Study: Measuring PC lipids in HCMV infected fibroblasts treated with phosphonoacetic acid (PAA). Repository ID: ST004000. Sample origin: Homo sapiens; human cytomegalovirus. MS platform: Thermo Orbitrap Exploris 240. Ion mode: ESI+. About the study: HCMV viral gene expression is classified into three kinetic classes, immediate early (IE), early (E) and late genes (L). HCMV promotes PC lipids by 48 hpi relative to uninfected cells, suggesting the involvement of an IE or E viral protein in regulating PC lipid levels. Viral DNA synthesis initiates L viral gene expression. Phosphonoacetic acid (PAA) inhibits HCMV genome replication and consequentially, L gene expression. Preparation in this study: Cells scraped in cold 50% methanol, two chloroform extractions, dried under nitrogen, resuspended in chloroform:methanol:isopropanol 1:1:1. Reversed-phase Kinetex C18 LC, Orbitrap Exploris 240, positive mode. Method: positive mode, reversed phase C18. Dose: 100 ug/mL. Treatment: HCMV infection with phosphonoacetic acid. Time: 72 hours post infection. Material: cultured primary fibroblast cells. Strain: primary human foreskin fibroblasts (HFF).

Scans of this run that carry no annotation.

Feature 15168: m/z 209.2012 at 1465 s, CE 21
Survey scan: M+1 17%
(65.9289 20) (73.6199 17) (74.8544 18) (80.7267 14) (104.7479 18) (119.6817 20) (130.7108 17) (157.6104 16) (203.0862 100)

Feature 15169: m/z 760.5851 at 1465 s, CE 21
(149.0453 32) (184.0738 34) (281.0516 25) (299.0614 100) (300.0615 32) (301.0605 34) (357.0679 37) (359.0284 34) (360.0265 22) (416.0368 23) (417.0358 39) (429.0894 36) (431.0876 40) (760.5857 23)

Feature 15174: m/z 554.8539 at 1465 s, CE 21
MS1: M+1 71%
(103.1391 94) (112.9532 96) (125.0394 99) (163.8241 100)

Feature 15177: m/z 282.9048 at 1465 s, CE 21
(50.9811 21) (119.9202 17) (192.2373 19) (203.0853 100)

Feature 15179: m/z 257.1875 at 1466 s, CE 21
(254.3009 14) (257.1880 100)

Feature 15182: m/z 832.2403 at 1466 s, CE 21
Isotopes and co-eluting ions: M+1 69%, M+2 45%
(127.8982 6) (221.0845 13) (239.0955 11) (281.0520 8) (285.0092 7) (299.0620 13) (355.0704 61) (359.0296 13) (383.2728 6) (415.0373 12) (429.0879 8) (487.1957 6) (820.3804 6) (832.2397 100)

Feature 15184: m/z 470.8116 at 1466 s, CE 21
(75.1019 14) (100.0250 16) (203.0858 100) (361.2990 15)

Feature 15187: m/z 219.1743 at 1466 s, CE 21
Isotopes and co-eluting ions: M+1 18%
(110.0939 6) (162.0165 6) (177.0922 6) (185.8824 6) (185.8931 6) (202.0779 25) (203.0854 11) (219.1744 100)

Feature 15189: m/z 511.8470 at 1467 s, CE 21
(95.9944 18) (105.0991 16) (109.9292 17) (159.8296 18) (165.0725 16) (202.0774 100) (325.3304 19)

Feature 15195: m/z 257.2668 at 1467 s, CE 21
(53.0528 7) (70.9872 8) (88.0033 7) (100.9608 8) (153.9752 8) (186.7818 9) (186.8753 8) (195.0123 10) (202.0779 31) (203.0857 12) (242.2958 9) (257.2668 100)

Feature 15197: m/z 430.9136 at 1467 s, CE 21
(98.9840 21) (158.9645 53) (167.9525 18) (202.0776 100) (361.0252 23)

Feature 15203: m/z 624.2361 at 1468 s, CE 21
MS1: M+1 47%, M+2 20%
(149.0449 26) (175.2259 20) (202.0777 100) (221.0846 32) (239.0957 28) (265.8910 22) (295.1030 35) (369.1206 23) (465.2089 18) (522.8706 18) (562.5909 17) (624.2363 61)

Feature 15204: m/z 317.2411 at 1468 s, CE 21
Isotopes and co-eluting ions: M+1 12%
(87.0683 13) (92.9116 13) (102.1279 39) (202.0777 100) (203.0850 25) (211.1497 14)

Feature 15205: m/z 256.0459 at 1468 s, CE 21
(51.9373 7) (68.9930 7) (73.0565 7) (76.9799 6) (163.9414 7) (194.0092 63) (202.0780 43) (203.0840 9) (256.0457 100)

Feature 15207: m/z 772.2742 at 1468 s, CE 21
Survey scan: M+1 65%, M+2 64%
(160.0898 22) (167.8025 21) (195.2003 20) (202.0778 100) (221.0846 20) (334.2950 21) (334.8429 19) (347.3358 21) (364.1596 24) (399.3178 21) (625.0990 24) (772.2733 54)

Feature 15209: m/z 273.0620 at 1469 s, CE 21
(100.8773 14) (110.0363 15) (114.1464 16) (123.8517 19) (202.0781 100)

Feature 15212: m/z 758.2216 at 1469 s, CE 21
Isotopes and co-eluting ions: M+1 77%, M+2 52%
(88.0106 2) (149.0447 8) (167.0557 5) (221.0845 9) (239.0934 3) (281.0499 12) (299.0618 26) (341.0174 12) (355.0700 7) (359.0285 11) (415.0372 14) (429.0882 11) (503.1063 12) (758.2210 100)

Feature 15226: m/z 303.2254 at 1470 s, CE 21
(56.9935 47) (76.0395 42) (83.9511 50) (86.9553 42) (102.1278 100) (139.1725 44) (153.1562 44)

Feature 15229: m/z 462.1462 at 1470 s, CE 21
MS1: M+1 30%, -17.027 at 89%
(51.2572 77) (65.9732 86) (66.2584 95) (70.2625 94) (79.5390 78) (83.2012 95) (87.3391 100) (88.1484 81) (110.3904 84) (129.0223 93) (151.4276 78)

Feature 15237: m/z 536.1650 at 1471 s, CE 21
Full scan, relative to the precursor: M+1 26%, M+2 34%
(80.0667 30) (132.1386 36) (299.0623 65) (366.3805 34) (387.8575 32) (415.0368 47) (501.6638 39) (536.1639 100)

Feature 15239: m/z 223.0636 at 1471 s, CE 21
(78.0621 12) (104.8517 11) (113.8525 15) (149.0234 23) (161.8283 10) (177.9582 12) (203.0850 67) (211.0773 11) (223.0641 100)

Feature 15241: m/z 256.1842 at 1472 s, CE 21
(98.1280 2) (120.0800 2) (194.0092 12) (199.0615 2) (203.0852 9) (256.1841 100)

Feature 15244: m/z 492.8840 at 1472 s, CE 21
(77.8703 17) (86.9323 15) (92.0017 14) (92.0794 15) (102.1277 100) (126.9633 15) (158.9639 55) (197.9186 14) (203.0849 90) (288.9220 17) (300.8398 17) (350.2853 21) (356.9102 22) (492.8856 27)

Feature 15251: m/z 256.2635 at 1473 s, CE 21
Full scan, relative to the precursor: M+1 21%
(63.9984 1) (135.8511 2) (164.9119 1) (184.9991 1) (194.0095 11) (203.0856 9) (256.2634 100)

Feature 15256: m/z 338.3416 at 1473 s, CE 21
(109.0638 13) (125.8473 13) (203.0852 68) (244.2672 16) (309.7870 14) (313.0883 12) (338.3420 100)

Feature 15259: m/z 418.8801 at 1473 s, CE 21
(90.0841 17) (160.0882 17) (203.0853 100) (418.8815 21)

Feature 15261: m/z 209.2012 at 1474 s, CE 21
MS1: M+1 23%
(72.0548 2) (120.0180 2) (149.0231 3) (209.2012 100)

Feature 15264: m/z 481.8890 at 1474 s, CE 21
(54.0316 94) (108.9790 81) (135.9131 91) (203.0705 99) (335.2690 100)

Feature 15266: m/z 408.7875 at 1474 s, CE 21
(126.9200 99) (176.9764 93) (340.2787 91) (408.7861 100)

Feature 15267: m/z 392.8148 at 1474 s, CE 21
(69.9951 21) (98.0723 19) (149.0235 100) (150.0266 59) (167.0340 21) (285.2763 18) (305.7165 20) (330.8150 17)

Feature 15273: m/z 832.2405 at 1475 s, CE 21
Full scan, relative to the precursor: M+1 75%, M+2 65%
(149.0450 8) (203.0852 25) (208.7862 5) (221.0843 11) (239.0957 8) (281.0517 10) (285.0104 6) (299.0620 21) (355.0702 63) (390.2860 6) (415.0376 9) (480.2950 5) (503.1103 7) (832.2407 100)

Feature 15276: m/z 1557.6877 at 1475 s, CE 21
(150.6632 100) (162.6606 73) (174.1477 76) (174.2140 93) (180.2070 71) (202.0959 99) (246.7254 84) (310.9991 76) (402.2231 100) (606.8871 87) (613.7118 73) (932.4634 84) (1212.4406 97)

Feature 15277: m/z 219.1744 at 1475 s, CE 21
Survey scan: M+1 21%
(203.0855 41) (217.1272 5) (219.1743 100)

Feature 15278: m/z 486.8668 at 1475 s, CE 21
(56.0276 14) (101.1316 14) (158.9638 19) (203.0853 100) (302.8304 16) (328.1713 15)

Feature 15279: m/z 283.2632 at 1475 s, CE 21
(89.0598 19) (120.8544 14) (203.0855 100) (283.2629 27)

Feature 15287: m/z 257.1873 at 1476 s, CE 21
(96.8979 9) (202.1137 9) (251.0209 9) (257.1875 100)

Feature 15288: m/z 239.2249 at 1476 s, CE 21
(64.8948 70) (102.1279 100)

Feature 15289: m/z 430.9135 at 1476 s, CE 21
(89.9826 18) (119.1084 16) (155.1254 15) (158.9641 42) (203.0852 100) (356.2207 17)

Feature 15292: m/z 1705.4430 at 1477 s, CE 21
(159.9953 92) (161.2290 75) (169.4430 69) (182.3834 82) (202.3566 81) (246.0832 94) (293.4889 82) (580.5787 79) (855.4524 84) (984.7977 100)

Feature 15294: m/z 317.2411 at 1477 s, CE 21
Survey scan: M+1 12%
(102.1279 100) (103.8971 46) (144.8840 37)

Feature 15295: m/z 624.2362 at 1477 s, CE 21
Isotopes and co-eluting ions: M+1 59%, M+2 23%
(76.0819 45) (101.0417 45) (186.9921 43) (202.0897 59) (221.0843 68) (239.0948 81) (295.1036 63) (624.2369 100)

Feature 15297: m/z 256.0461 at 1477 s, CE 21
(79.9103 6) (100.9642 6) (157.0788 7) (166.1620 6) (194.0092 53) (217.9553 6) (256.0459 100)

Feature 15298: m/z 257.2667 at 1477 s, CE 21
(60.0050 8) (227.7390 9) (257.2671 100)

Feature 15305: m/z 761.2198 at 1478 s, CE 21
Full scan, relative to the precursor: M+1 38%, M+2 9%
(184.0731 53) (224.8085 10) (225.2523 9) (487.8273 12) (668.5366 11) (682.6948 10) (761.2198 100)

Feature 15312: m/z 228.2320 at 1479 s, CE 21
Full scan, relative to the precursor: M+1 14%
(50.3606 5) (56.5780 6) (72.2927 6) (91.0942 6) (129.5156 6) (148.2472 8) (156.4890 7) (228.2323 100)

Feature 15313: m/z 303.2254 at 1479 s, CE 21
(65.8885 45) (75.0161 44) (102.1277 100) (174.1254 52) (299.9716 50)

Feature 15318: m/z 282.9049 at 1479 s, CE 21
(85.9707 18) (89.0597 20) (93.0755 19) (104.1115 18) (202.0780 100) (221.8196 16) (263.0211 16)

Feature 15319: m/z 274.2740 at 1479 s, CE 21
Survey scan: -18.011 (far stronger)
(151.1495 12) (202.0775 76) (274.2743 100)

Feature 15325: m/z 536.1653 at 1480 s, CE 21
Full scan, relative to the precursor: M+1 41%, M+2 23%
(78.0348 23) (103.1176 25) (125.1442 21) (128.9072 27) (141.1092 25) (202.0776 100) (245.0030 21) (299.0615 71) (424.8719 21) (536.1641 73)

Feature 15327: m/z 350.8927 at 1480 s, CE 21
(85.9842 25) (143.9679 23) (202.0778 100) (350.8923 40)

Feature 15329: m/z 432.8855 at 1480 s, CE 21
(98.9842 51) (202.0778 100) (203.0841 21) (269.3160 20) (432.8842 36)

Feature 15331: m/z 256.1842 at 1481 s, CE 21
(98.0606 2) (114.0482 2) (155.8441 2) (194.0095 14) (202.0776 10) (203.0831 2) (256.1841 100)

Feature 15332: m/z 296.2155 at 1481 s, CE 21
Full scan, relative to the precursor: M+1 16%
(50.9154 5) (70.0221 5) (90.9766 13) (125.1074 18) (180.1907 6) (202.0775 33) (203.0858 8) (207.1854 40) (294.1423 7) (296.2153 100)

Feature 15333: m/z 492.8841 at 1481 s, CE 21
(52.9045 13) (59.0367 15) (95.0919 14) (102.1276 100) (158.9643 36) (202.0775 79) (203.0848 18) (241.0842 12) (355.0718 12) (467.8812 14) (492.8849 18)

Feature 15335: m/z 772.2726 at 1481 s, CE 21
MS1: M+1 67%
(94.0052 17) (102.8504 17) (183.9356 18) (202.0779 100) (203.0847 27) (552.8293 19) (772.2711 44)

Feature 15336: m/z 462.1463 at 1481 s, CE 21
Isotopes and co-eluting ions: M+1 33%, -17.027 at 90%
(86.8713 15) (157.9349 16) (202.0779 100) (221.9535 16) (275.2614 15) (353.0765 16)

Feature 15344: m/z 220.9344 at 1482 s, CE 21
(85.0149 32) (90.9767 100) (121.9954 30) (138.0794 30) (148.1058 31) (170.9480 27) (176.0139 33) (193.1226 30) (220.9352 66)

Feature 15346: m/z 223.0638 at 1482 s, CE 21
(149.0233 19) (198.8426 20) (202.0898 43) (223.0634 100)

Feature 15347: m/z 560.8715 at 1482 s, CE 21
(93.0398 52) (156.9706 45) (158.9640 69) (188.8789 43) (193.1284 51) (202.0898 100) (282.7844 45) (395.0826 43) (424.8959 68) (487.1102 42) (488.2069 50)

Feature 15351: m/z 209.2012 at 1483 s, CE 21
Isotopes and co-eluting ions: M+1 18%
(46.9109 2) (60.9302 2) (64.9384 2) (149.0231 2) (209.2011 100)

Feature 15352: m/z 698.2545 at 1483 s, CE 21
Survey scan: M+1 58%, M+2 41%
(149.0452 13) (221.0846 50) (225.0434 17) (239.0946 20) (295.1037 49) (317.0717 15) (369.1218 30) (424.3080 15) (447.3664 14) (583.2311 15) (698.2547 100)

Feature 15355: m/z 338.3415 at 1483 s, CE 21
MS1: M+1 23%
(97.0461 12) (123.8837 13) (169.0848 13) (299.2799 15) (304.9580 13) (338.3413 100)

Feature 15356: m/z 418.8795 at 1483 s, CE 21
(66.8939 93) (126.9055 86) (339.2290 89) (418.8820 100)

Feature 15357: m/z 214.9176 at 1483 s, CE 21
(56.9415 46) (154.1587 100)

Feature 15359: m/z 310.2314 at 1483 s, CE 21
(136.8866 16) (204.2029 17) (207.1854 37) (310.2306 100)

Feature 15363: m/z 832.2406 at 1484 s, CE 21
(146.8853 4) (149.0444 5) (203.0853 35) (221.0844 11) (225.0442 8) (239.0954 9) (281.0517 10) (285.0096 6) (299.0617 26) (355.0705 48) (415.0372 13) (832.2394 100)

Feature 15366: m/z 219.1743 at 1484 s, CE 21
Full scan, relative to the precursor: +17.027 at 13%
(155.8284 7) (219.1742 100)

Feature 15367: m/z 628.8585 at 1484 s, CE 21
(78.9422 20) (81.8798 18) (145.0757 16) (168.0369 22) (203.0856 100) (551.5998 20)

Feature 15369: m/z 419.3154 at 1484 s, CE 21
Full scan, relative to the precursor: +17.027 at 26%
(61.2522 81) (83.2562 68) (86.8466 99) (101.3832 100) (103.1134 74) (124.7776 77) (166.3415 68) (282.9038 79) (375.5127 70)

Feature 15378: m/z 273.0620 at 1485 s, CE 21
(143.0133 16) (203.0853 100) (211.7750 19)

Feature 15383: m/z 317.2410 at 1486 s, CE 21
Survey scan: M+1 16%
(57.9324 36) (79.0546 39) (102.0480 29) (102.1279 100) (306.8591 32)

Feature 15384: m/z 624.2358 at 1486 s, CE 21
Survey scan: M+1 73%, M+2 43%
(70.9413 26) (125.0265 24) (221.0845 43) (225.0435 31) (239.0952 47) (295.1034 76) (624.2351 100)

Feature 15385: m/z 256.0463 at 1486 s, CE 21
(83.9297 9) (161.8002 9) (184.8946 11) (194.0091 72) (256.0459 100)

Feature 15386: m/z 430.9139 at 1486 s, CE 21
(58.9059 14) (73.9751 15) (98.9842 22) (158.9642 48) (203.0849 100) (210.9277 16) (238.2291 13) (270.8058 12) (294.8782 15) (413.7436 13)

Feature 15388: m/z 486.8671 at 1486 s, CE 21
(97.9063 76) (225.9410 100) (248.0992 76) (260.2077 74)

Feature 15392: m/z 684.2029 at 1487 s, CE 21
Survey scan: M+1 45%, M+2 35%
(73.0468 7) (92.8701 4) (149.0448 6) (221.0844 9) (225.0442 4) (239.0950 8) (281.0506 5) (299.0631 5) (330.1183 4) (341.0175 14) (355.0700 30) (359.0282 23) (429.0887 45) (684.2026 100)

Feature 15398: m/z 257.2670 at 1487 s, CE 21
(69.0229 6) (112.0637 6) (257.2669 100)

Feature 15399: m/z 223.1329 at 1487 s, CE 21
(93.0617 24) (98.9392 20) (106.0560 20) (114.1294 22) (149.0231 47) (203.0851 100) (207.0331 24) (223.1325 82)

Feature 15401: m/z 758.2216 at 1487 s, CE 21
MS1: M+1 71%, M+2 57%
(149.0450 5) (167.0559 4) (221.0841 4) (239.0951 7) (281.0505 11) (299.0620 34) (341.0188 4) (344.9758 4) (355.0699 12) (359.0287 16) (415.0353 12) (429.0889 14) (503.1058 14) (758.2216 100)

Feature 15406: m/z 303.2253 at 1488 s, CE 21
(60.0498 18) (97.1161 17) (102.1279 45) (126.8673 21) (179.1054 20) (203.0854 100) (230.7563 20)

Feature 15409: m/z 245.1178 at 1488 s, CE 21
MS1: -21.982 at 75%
(70.0182 14) (95.0578 17) (146.1644 13) (168.1989 15) (203.0861 100) (207.9214 15) (223.2168 14) (245.1172 26)

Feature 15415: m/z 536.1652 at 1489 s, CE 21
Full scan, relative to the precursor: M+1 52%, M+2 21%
(56.9351 26) (121.9897 29) (131.0241 30) (270.8014 30) (280.1031 28) (281.0514 34) (292.0891 27) (299.0617 68) (353.2108 27) (356.6801 33) (375.8972 24) (415.0386 32) (536.1629 100)

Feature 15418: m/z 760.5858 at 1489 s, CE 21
(149.0447 61) (184.0735 35) (221.0847 38) (225.0432 34) (239.0945 38) (281.0518 42) (299.0621 92) (300.0620 42) (301.0602 87) (359.0268 40) (361.0253 36) (417.0346 57) (505.1046 53) (760.5835 100)

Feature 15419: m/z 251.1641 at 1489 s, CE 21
(92.9385 12) (92.9526 16) (174.1953 12) (203.0851 100) (204.1038 13) (251.1639 72)

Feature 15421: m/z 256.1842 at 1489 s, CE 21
(53.0675 2) (92.0805 2) (97.0523 2) (123.8911 1) (157.8622 2) (194.0093 14) (256.1842 100)

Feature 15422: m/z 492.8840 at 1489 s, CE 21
(55.0523 21) (68.0642 20) (102.1277 100) (158.9642 52) (292.1404 24) (334.0221 24)

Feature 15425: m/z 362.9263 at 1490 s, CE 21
(154.0614 36) (158.9643 100) (202.0899 71) (291.2310 35) (296.0741 39) (362.9255 41)

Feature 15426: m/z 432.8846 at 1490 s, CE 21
(98.9844 100) (104.0966 64) (105.9595 59) (132.1638 65) (199.0796 67) (344.3814 54) (358.7385 60) (432.8860 68)

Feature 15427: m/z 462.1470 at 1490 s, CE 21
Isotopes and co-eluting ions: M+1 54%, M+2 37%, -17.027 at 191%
(105.0565 99) (131.1053 93) (192.0294 100) (335.0274 92)

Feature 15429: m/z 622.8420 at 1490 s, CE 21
(66.6713 93) (78.3836 100) (83.9945 91) (85.1576 87) (103.6668 97) (187.7696 97) (277.4928 90) (557.9332 97)

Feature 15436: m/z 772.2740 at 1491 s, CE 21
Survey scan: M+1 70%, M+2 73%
(86.9781 16) (149.0453 13) (157.8891 15) (203.0856 100) (239.0959 24) (264.2443 14) (331.7311 12) (349.1251 13) (772.2742 30)
